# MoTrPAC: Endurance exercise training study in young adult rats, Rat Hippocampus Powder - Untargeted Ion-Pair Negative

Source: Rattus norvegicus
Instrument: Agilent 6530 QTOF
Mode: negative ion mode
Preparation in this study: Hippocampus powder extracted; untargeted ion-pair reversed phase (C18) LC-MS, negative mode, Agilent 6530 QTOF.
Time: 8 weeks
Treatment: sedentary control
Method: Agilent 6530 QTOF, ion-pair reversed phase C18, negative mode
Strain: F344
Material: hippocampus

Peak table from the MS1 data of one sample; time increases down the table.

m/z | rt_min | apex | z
547.988 | 12.28 | 1.5e3 | -
623.978 | 12.28 | 1.3e3 | -
507.978 | 12.28 | 1.3e3 | -
629.993 | 12.28 | 1.1e3 | -
541.197 | 12.28 | 1.0e3 | -
621.003 | 12.29 | 2.3e3 | 1
465.988 | 12.29 | 1.9e3 | -
669.007 | 12.29 | 1.2e3 | -
705.979 | 12.29 | 1.1e3 | -
539.001 | 12.31 | 1.7e3 | 1
430.329 | 12.31 | 1.6e3 | 1
547.993 | 12.31 | 1.5e3 | 1
665.964 | 12.31 | 1.4e3 | -
507.974 | 12.31 | 1.3e3 | -
383.984 | 12.31 | 1.3e3 | -
386.230 | 12.31 | 1.1e3 | -
583.961 | 12.31 | 9.5e2 | -
225.927 | 12.33 | 2.8e3 | -
381.009 | 12.33 | 1.7e3 | -
505.002 | 12.33 | 1.6e3 | -
262.978 | 12.33 | 1.1e3 | -
299.006 | 12.33 | 9.8e2 | -
580.990 | 12.34 | 1.5e3 | -
456.994 | 12.34 | 1.4e3 | -
589.978 | 12.34 | 1.3e3 | -
671.980 | 12.34 | 1.1e3 | 1
650.811 | 12.34 | 1.1e3 | -
217.004 | 12.36 | 1.3e3 | -
422.999 | 12.38 | 1.2e3 | -
887.897 | 12.38 | 9.8e2 | -
310.905 | 12.39 | 1.1e3 | -
911.474 | 12.46 | 1.1e3 | -
414.262 | 12.48 | 1.8e3 | 1
554.009 | 12.48 | 1.4e3 | -
879.385 | 12.58 | 1.3e3 | 2
294.982 | 12.59 | 1.5e3 | -
512.269 | 12.63 | 1.6e3 | 1
484.376 | 12.66 | 1.3e3 | -
141.017 | 12.68 | 9.6e2 | -
387.025 | 12.69 | 1.1e3 | -
511.019 | 12.69 | 1.0e3 | -
615.040 | 12.76 | 1.0e3 | -
627.024 | 12.81 | 1.2e3 | -
669.027 | 12.81 | 1.1e3 | -
469.028 | 12.82 | 2.0e3 | -
425.339 | 12.82 | 1.3e3 | -
474.234 | 12.82 | 1.0e3 | -
613.027 | 12.84 | 1.2e3 | -
677.038 | 12.86 | 1.3e3 | 1
326.991 | 12.86 | 1.2e3 | -
715.046 | 12.86 | 1.2e3 | -
631.030 | 12.86 | 1.2e3 | -
821.038 | 12.86 | 1.1e3 | -
711.043 | 12.87 | 1.3e3 | -
675.025 | 12.87 | 1.2e3 | -
511.020 | 12.87 | 1.1e3 | -
767.037 | 12.89 | 1.2e3 | -
739.036 | 12.89 | 1.0e3 | -
957.970 | 12.91 | 1.2e3 | -
711.030 | 12.91 | 1.1e3 | -
703.035 | 12.91 | 9.4e2 | -
691.051 | 12.92 | 1.0e3 | -
573.032 | 12.92 | 1.0e3 | -
401.339 | 12.94 | 1.3e3 | -
791.051 | 12.94 | 1.2e3 | -
675.036 | 12.96 | 1.2e3 | -
643.028 | 12.96 | 1.1e3 | -
115.921 | 12.96 | 1.0e3 | -
579.035 | 12.96 | 1.0e3 | -
605.024 | 12.96 | 1.0e3 | -
549.029 | 12.96 | 1.0e3 | -
645.018 | 12.96 | 1.0e3 | -
681.021 | 12.96 | 9.8e2 | -
649.024 | 12.96 | 9.5e2 | -
731.029 | 12.97 | 1.2e3 | -
589.019 | 12.97 | 1.1e3 | -
763.021 | 12.97 | 1.0e3 | -
505.005 | 12.97 | 1.0e3 | -
390.000 | 12.97 | 9.6e2 | -
558.328 | 12.99 | 2.6e3 | 1
609.039 | 12.99 | 1.7e3 | -
743.045 | 12.99 | 1.5e3 | -
797.033 | 12.99 | 1.2e3 | -
771.039 | 12.99 | 1.1e3 | -
555.354 | 13.01 | 1.5e3 | -
651.039 | 13.01 | 1.3e3 | -
428.278 | 13.01 | 1.0e3 | -
805.054 | 13.01 | 9.9e2 | -
847.048 | 13.01 | 9.7e2 | -
659.031 | 13.02 | 1.5e3 | -
637.038 | 13.02 | 1.4e3 | -
713.034 | 13.02 | 1.3e3 | -
627.036 | 13.02 | 1.3e3 | -
689.035 | 13.02 | 1.2e3 | -
621.035 | 13.02 | 1.1e3 | -
839.047 | 13.02 | 1.0e3 | -
769.057 | 13.04 | 1.5e3 | -
719.047 | 13.04 | 1.2e3 | -
585.025 | 13.04 | 1.1e3 | -
754.048 | 13.04 | 1.0e3 | -
565.024 | 13.06 | 1.4e3 | -
713.050 | 13.06 | 1.1e3 | -
513.994 | 13.06 | 1.1e3 | -
642.051 | 13.06 | 1.0e3 | -
693.033 | 13.07 | 1.5e3 | -
741.046 | 13.07 | 1.3e3 | -
646.032 | 13.07 | 1.0e3 | -
583.034 | 13.09 | 1.4e3 | -
857.032 | 13.09 | 9.8e2 | -
251.095 | 13.11 | 1.3e3 | -
567.026 | 13.11 | 1.1e3 | -
690.055 | 13.11 | 9.9e2 | -
619.033 | 13.12 | 1.5e3 | -
705.040 | 13.12 | 1.5e3 | -
657.046 | 13.12 | 1.5e3 | -
893.048 | 13.12 | 1.4e3 | -
575.028 | 13.12 | 1.2e3 | -
743.033 | 13.12 | 1.2e3 | -
561.039 | 13.12 | 1.1e3 | -
704.040 | 13.12 | 1.1e3 | -
925.041 | 13.12 | 9.9e2 | -
378.153 | 13.14 | 3.4e3 | -
649.025 | 13.14 | 1.7e3 | -
899.036 | 13.14 | 1.4e3 | -
641.037 | 13.14 | 1.3e3 | -
711.046 | 13.14 | 1.3e3 | -
730.053 | 13.14 | 1.1e3 | -
781.018 | 13.14 | 1.0e3 | -
356.172 | 13.16 | 3.1e3 | -
293.176 | 13.16 | 2.6e3 | -
691.044 | 13.16 | 1.7e3 | -
653.038 | 13.16 | 1.6e3 | -
611.035 | 13.16 | 1.4e3 | -
577.024 | 13.16 | 1.3e3 | -
687.048 | 13.16 | 1.2e3 | -
799.040 | 13.16 | 1.2e3 | -
955.052 | 13.16 | 1.2e3 | -
535.024 | 13.16 | 1.1e3 | -
919.041 | 13.16 | 1.1e3 | -
541.023 | 13.16 | 1.1e3 | -
460.158 | 13.16 | 1.1e3 | -
375.179 | 13.17 | 2.4e3 | -
675.028 | 13.17 | 2.0e3 | -
615.032 | 13.17 | 1.7e3 | -
875.044 | 13.17 | 1.1e3 | -
463.131 | 13.17 | 9.9e2 | -
473.217 | 13.19 | 1.8e3 | -
719.044 | 13.19 | 1.6e3 | -
689.030 | 13.19 | 1.5e3 | -
609.032 | 13.19 | 1.4e3 | -
639.038 | 13.19 | 1.4e3 | -
789.043 | 13.19 | 1.4e3 | -
849.056 | 13.19 | 1.2e3 | -
766.045 | 13.19 | 1.0e3 | -
721.035 | 13.21 | 1.7e3 | -
883.047 | 13.21 | 1.5e3 | -
865.037 | 13.21 | 1.4e3 | -
569.022 | 13.21 | 1.3e3 | -
843.032 | 13.21 | 1.3e3 | -
563.029 | 13.21 | 1.2e3 | -
913.053 | 13.21 | 1.1e3 | -
881.045 | 13.21 | 1.0e3 | -
700.033 | 13.21 | 9.7e2 | -
551.032 | 13.22 | 1.7e3 | -
763.036 | 13.22 | 1.5e3 | -
587.021 | 13.22 | 1.4e3 | -
571.037 | 13.22 | 1.2e3 | -
692.054 | 13.22 | 1.2e3 | -
577.031 | 13.22 | 1.1e3 | -
591.026 | 13.22 | 1.1e3 | -
925.055 | 13.22 | 1.1e3 | -
957.970 | 13.22 | 1.0e3 | -
760.034 | 13.22 | 9.8e2 | -
813.050 | 13.24 | 1.7e3 | -
777.035 | 13.24 | 1.7e3 | -
853.047 | 13.24 | 1.5e3 | -
589.032 | 13.24 | 1.4e3 | -
583.034 | 13.24 | 1.3e3 | -
628.036 | 13.24 | 1.1e3 | -
772.046 | 13.24 | 1.0e3 | -
827.041 | 13.26 | 1.9e3 | 1
819.041 | 13.26 | 1.7e3 | -
855.045 | 13.26 | 1.7e3 | -
775.047 | 13.26 | 1.7e3 | -
825.040 | 13.26 | 1.3e3 | -
545.023 | 13.26 | 1.1e3 | -
549.030 | 13.26 | 1.1e3 | -
547.020 | 13.26 | 1.0e3 | -
614.029 | 13.26 | 9.7e2 | -
703.040 | 13.27 | 2.3e3 | -
659.041 | 13.27 | 2.0e3 | -
767.041 | 13.27 | 1.8e3 | -
625.033 | 13.27 | 1.7e3 | -
679.036 | 13.27 | 1.7e3 | -
695.025 | 13.27 | 1.6e3 | -
885.049 | 13.27 | 1.5e3 | -
843.046 | 13.27 | 1.2e3 | -
387.027 | 13.27 | 1.1e3 | -
662.027 | 13.27 | 1.1e3 | -
689.042 | 13.29 | 2.0e3 | -
